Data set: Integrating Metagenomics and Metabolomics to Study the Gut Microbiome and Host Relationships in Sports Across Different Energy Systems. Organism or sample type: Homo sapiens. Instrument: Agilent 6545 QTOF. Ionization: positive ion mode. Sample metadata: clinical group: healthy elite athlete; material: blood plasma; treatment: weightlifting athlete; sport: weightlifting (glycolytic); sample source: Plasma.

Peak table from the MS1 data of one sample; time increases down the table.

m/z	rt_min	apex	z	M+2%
302.197	3.23	1.6e3	-	-
123.117	3.28	2.7e3	-	-
293.191	3.28	1.8e3	-	-
165.055	3.30	1.5e3	-	-
265.118	3.33	4.9e3	-	-
136.076	3.33	4.1e3	-	-
129.066	3.33	3.3e3	-	-
101.071	3.33	1.4e3	-	-
147.076	3.35	4.6e3	-	-
303.074	3.35	4.0e3	-	-
84.044	3.35	2.9e3	-	-
307.087	3.35	1.5e3	-	-
98.951	3.37	1.4e3	-	-
87.924	3.38	2.0e3	-	-
70.942	3.41	2.4e3	-	-
174.185	3.41	1.7e3	-	-
76.943	3.41	1.2e3	-	-
97.008	3.51	2.1e3	-	-
340.260	3.53	1.5e3	-	-
114.128	3.56	2.0e3	-	-
73.938	3.60	1.2e3	-	-
599.392	3.61	1.8e3	1	-
371.228	3.66	2.2e3	-	-
388.254	3.66	1.8e3	-	-
685.391	3.68	1.4e3	-	-
116.973	3.70	1.3e3	-	-
118.097	3.71	1.3e3	-	-
96.937	3.73	1.3e3	-	-
102.091	3.79	2.0e3	-	-
197.039	3.79	1.3e3	-	-
346.009	3.81	3.9e3	-	-
194.973	3.81	3.3e3	-	-
599.391	3.81	2.8e3	1	-
179.987	3.81	2.4e3	-	-
226.969	3.81	1.7e3	-	-
121.072	3.84	1.4e3	-	-
173.107	3.89	1.4e3	-	-
432.281	3.91	3.9e3	-	-
415.252	3.91	2.9e3	-	-
67.998	3.91	1.4e3	-	-
211.144	3.93	3.8e3	-	-
212.119	3.93	1.6e3	-	-
117.935	4.01	1.4e3	-	-
959.964	4.04	1.3e3	-	-
317.055	4.04	1.2e3	-	-
130.065	4.06	1.7e3	-	-
347.016	4.06	1.3e3	-	-
319.166	4.07	7.0e3	-	-
459.280	4.12	2.0e3	-	-
476.307	4.14	6.1e3	-	-
120.081	4.16	2.0e3	-	-
90.948	4.17	8.6e3	-	-
211.144	4.17	3.0e3	-	-
699.407	4.19	4.5e3	1	28
123.117	4.21	1.6e3	-	-
118.097	4.21	1.5e3	-	-
453.343	4.24	8.6e3	1	-
222.032	4.26	3.7e3	-	-
267.980	4.29	1.2e3	-	-
144.065	4.32	2.0e3	-	-
102.947	4.32	1.4e3	-	-
416.249	4.32	1.3e3	-	-
520.333	4.34	6.1e3	1	-
503.306	4.34	1.4e3	-	-
79.006	4.36	1.3e3	-	-
194.118	4.40	4.8e3	-	-
85.945	4.44	2.0e3	-	-
260.186	4.47	5.6e3	-	-
243.006	4.47	1.3e3	-	-
564.360	4.50	7.6e3	1	-
109.101	4.52	6.8e3	-	-
106.992	4.52	3.4e3	-	-
460.276	4.55	1.9e3	-	-
75.974	4.55	1.2e3	-	-
195.120	4.59	1.2e3	-	-
130.065	4.62	4.7e3	-	-
77.039	4.62	1.5e3	-	-
160.074	4.62	1.3e3	-	-
97.953	4.65	1.8e3	-	-
608.385	4.67	4.6e3	1	-
566.428	4.69	6.7e3	1	-
239.092	4.72	4.3e3	-	-
179.071	4.72	2.1e3	-	-
165.055	4.72	1.3e3	-	-
304.212	4.73	7.1e3	-	-
346.009	4.73	1.8e3	-	-
117.935	4.75	1.7e3	-	-
504.303	4.77	2.6e3	-	-
99.959	4.77	1.4e3	-	-
149.045	4.80	2.4e3	-	-
151.024	4.80	2.3e3	-	-
156.975	4.80	1.5e3	-	-
652.412	4.82	2.0e3	-	-
67.998	4.88	1.6e3	-	-
119.089	4.88	1.3e3	-	-
114.055	4.92	1.4e3	-	-
71.950	4.93	1.3e3	-	-
548.327	4.95	2.7e3	-	-
114.092	5.00	1.9e3	-	-
103.054	5.00	1.2e3	-	-
105.070	5.00	1.2e3	-	-
679.512	5.02	6.3e3	1	-
102.013	5.08	1.3e3	-	-
592.354	5.10	5.0e3	1	-
118.097	5.15	1.3e3	-	-
585.376	5.20	1.5e3	-	-
149.059	5.21	1.2e3	-	-
100.988	5.25	1.3e3	-	-
636.380	5.26	4.4e3	1	-
98.951	5.28	1.4e3	-	-
488.271	5.35	3.0e3	-	-
98.995	5.36	3.1e3	-	-
75.974	5.36	1.3e3	-	-
601.265	5.38	3.4e3	1	-
680.407	5.39	3.0e3	-	-
96.937	5.43	1.2e3	-	-
100.956	5.49	2.4e3	-	-
300.147	5.53	8.0e3	1	-
299.139	5.53	5.4e3	-	-
584.261	5.53	5.1e3	-	-
532.296	5.53	4.8e3	1	-
568.245	5.53	4.1e3	-	-
286.131	5.53	4.0e3	-	-
285.124	5.53	3.8e3	-	-
287.138	5.53	2.4e3	-	-
293.139	5.53	2.4e3	-	-
583.255	5.53	2.3e3	-	-
97.008	5.53	2.1e3	-	-
225.132	5.53	1.2e3	-	-
102.091	5.64	1.6e3	-	-
93.984	5.68	2.2e3	-	-
576.323	5.69	5.3e3	-	-
122.055	5.69	1.7e3	-	-
363.216	5.72	1.8e3	-	-
67.999	5.72	1.7e3	-	-
123.117	5.74	1.3e3	-	-
116.973	5.74	1.2e3	-	-
75.974	5.76	1.4e3	-	-
112.099	5.77	1.6e3	-	-
73.938	5.77	1.3e3	-	-
620.349	5.82	6.3e3	-	-
286.202	5.89	3.8e3	-	-
85.945	5.89	2.0e3	-	-
87.924	5.89	1.6e3	-	-
106.942	5.91	2.0e3	-	-
97.953	5.92	1.2e3	-	-
664.375	5.96	3.8e3	-	-
311.205	5.96	1.8e3	-	-
943.989	5.96	1.2e3	-	-
310.202	5.97	4.1e3	-	-
133.066	6.01	1.4e3	-	-
299.140	6.04	1.3e3	-	-
708.402	6.07	1.8e3	-	-
102.091	6.07	1.4e3	-	-
118.097	6.09	1.2e3	-	-
128.950	6.10	1.4e3	-	-
595.348	6.14	1.9e3	-	-
84.937	6.15	1.4e3	-	-
73.937	6.19	1.3e3	-	-
130.066	6.20	3.2e3	-	-
299.139	6.20	1.7e3	-	-
255.211	6.20	1.6e3	-	-
273.222	6.22	2.6e3	-	-
615.245	6.22	1.9e3	-	-
77.039	6.29	1.5e3	-	-
121.101	6.29	1.4e3	-	-
327.196	6.30	5.9e3	-	-
345.206	6.30	2.8e3	-	-
143.085	6.30	1.4e3	-	-
121.064	6.32	4.4e3	-	-
269.190	6.32	1.6e3	-	-
163.112	6.32	1.2e3	-	-
255.210	6.35	2.4e3	-	-
300.216	6.35	1.2e3	-	-
361.201	6.37	5.8e3	-	-
118.943	6.37	1.5e3	-	-
119.089	6.37	1.3e3	-	-
112.099	6.40	1.3e3	-	-
332.244	6.43	6.0e3	-	-
107.085	6.47	1.3e3	-	-
70.942	6.50	1.9e3	-	-
312.217	6.55	1.5e3	-	-
99.958	6.58	1.6e3	-	-
72.946	6.62	2.2e3	-	-
221.190	6.67	3.4e3	-	-
140.068	6.68	1.5e3	-	-
312.217	6.73	1.6e3	-	-
97.008	6.73	1.5e3	-	-
106.943	6.78	1.8e3	-	-
302.233	6.80	3.3e3	-	-
77.941	6.80	1.4e3	-	-
157.050	6.83	3.1e3	-	-
299.111	6.83	2.7e3	-	-
270.280	6.90	1.7e3	-	-
102.091	6.90	1.3e3	-	-
146.118	6.91	1.5e3	-	-
118.098	6.96	1.3e3	-	-
209.153	6.98	1.3e3	-	-
253.195	7.00	6.4e3	-	-
464.119	7.00	3.2e3	1	-
